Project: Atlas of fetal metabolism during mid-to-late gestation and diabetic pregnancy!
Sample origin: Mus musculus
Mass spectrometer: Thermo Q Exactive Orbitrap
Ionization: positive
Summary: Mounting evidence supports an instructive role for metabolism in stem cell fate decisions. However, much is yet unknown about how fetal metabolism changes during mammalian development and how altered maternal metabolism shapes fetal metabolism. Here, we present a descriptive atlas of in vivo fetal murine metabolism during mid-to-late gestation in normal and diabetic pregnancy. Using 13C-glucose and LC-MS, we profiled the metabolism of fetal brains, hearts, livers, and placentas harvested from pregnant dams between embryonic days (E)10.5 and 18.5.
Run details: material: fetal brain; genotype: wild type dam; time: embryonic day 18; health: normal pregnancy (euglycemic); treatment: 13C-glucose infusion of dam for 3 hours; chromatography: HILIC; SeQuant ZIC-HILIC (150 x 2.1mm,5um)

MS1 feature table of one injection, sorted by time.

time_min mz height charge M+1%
0.18 212.0588 4.8e4 - -
0.35 104.0742 4.7e3 - -
0.35 199.1322 4.6e3 - -
0.40 319.1651 4.8e3 - -
0.40 245.2101 3.9e3 - -
0.46 331.1721 4.6e3 - -
0.46 167.0810 4.0e3 - -
0.51 234.0884 8.1e3 - -
0.51 194.1284 4.7e3 - -
0.51 424.0215 4.0e3 - -
0.56 198.1483 4.5e3 - -
0.56 118.0905 4.1e3 - -
0.68 137.0245 5.4e3 - -
0.73 212.0617 4.3e4 - -
0.73 234.0885 7.1e3 - -
0.73 123.1166 4.9e3 - -
0.73 129.0907 4.5e3 - -
0.73 184.9654 4.5e3 - -
0.79 220.1768 5.3e3 - -
0.79 215.1567 4.8e3 - -
0.79 170.0806 4.4e3 - -
0.90 212.1744 4.0e4 - -
0.90 212.0745 1.6e4 - -
0.90 209.1527 6.0e3 - -
0.90 234.0664 5.7e3 - -
0.90 230.2469 5.4e3 - -
0.90 166.0493 5.2e3 - -
0.90 299.1590 4.6e3 - -
0.90 246.1691 4.5e3 - -
0.96 231.1583 4.8e3 - -
0.96 212.3410 4.7e3 - -
1.02 212.0592 5.0e4 - -
1.02 212.1255 3.8e4 - -
1.02 104.0425 6.3e3 - -
1.02 190.0972 6.0e3 - -
1.02 147.1123 5.5e3 - -
1.02 139.0749 5.1e3 - -
1.02 155.1173 5.1e3 - -
1.02 89.0712 4.6e3 - -
1.13 212.1289 6.0e4 - -
1.13 234.0887 8.7e3 - -
1.13 104.0823 6.7e3 - -
1.13 394.0441 5.8e3 - -
1.13 231.1332 5.5e3 - -
1.13 190.1432 5.3e3 - -
1.13 118.0905 4.9e3 - -
1.13 424.3611 4.5e3 - -
1.19 421.1714 5.0e3 - -
1.19 108.0807 4.9e3 - -
1.19 645.1235 4.4e3 - -
1.19 245.2100 4.2e3 - -
1.25 234.0365 6.0e3 - -
1.41 812.5415 1.3e5 - -
1.50 304.2470 1.8e5 - -
1.50 81.1700 1.8e5 - -
1.50 557.5024 1.7e5 - -
1.50 485.2881 1.7e5 - -
1.50 718.5716 1.3e5 - -
1.50 89.6178 1.2e5 - -
1.50 78.6148 1.2e5 - -
1.50 570.4552 1.2e5 - -
1.50 256.8495 1.1e5 - -
1.50 84.3960 1.1e5 - -
1.55 78.2793 1.8e5 - -
1.55 718.5355 1.8e5 - -
1.55 746.6027 1.7e5 - -
1.55 356.2780 1.5e5 - -
1.55 424.3614 1.4e5 - -
1.55 311.3043 1.4e5 - -
1.55 512.4139 1.3e5 - -
1.55 614.4806 1.3e5 - -
1.55 81.6168 1.0e5 - -
1.55 71.0843 9.6e4 - -
1.60 589.5638 1.8e5 - -
1.60 729.5875 1.8e5 - -
1.60 336.3092 1.8e5 - -
1.60 153.0904 1.7e5 - -
1.60 563.9100 1.7e5 - -
1.60 70.0650 1.6e5 - -
1.60 182.1534 1.5e5 - -
1.60 240.2311 1.4e5 - -
1.60 224.2000 1.3e5 - -
1.60 196.1689 1.2e5 - -
1.60 141.1364 1.2e5 - -
1.60 296.2940 1.1e5 - -
1.60 584.4713 9.0e4 - -
1.65 149.0228 1.8e5 - -
1.65 210.1846 1.8e5 - -
1.65 70.8197 1.6e5 - -
1.65 551.5499 1.5e5 - -
1.65 428.3719 1.5e5 - -
1.65 270.2782 1.3e5 - -
1.65 468.3880 1.2e5 - -
1.65 325.2473 1.1e5 - -
1.70 254.2471 1.9e5 - -
1.70 281.9010 1.8e5 - -
1.70 611.5329 1.8e5 - -
1.70 280.3186 1.8e5 - -
1.70 283.1165 1.8e5 - -
1.70 731.6022 1.7e5 - -
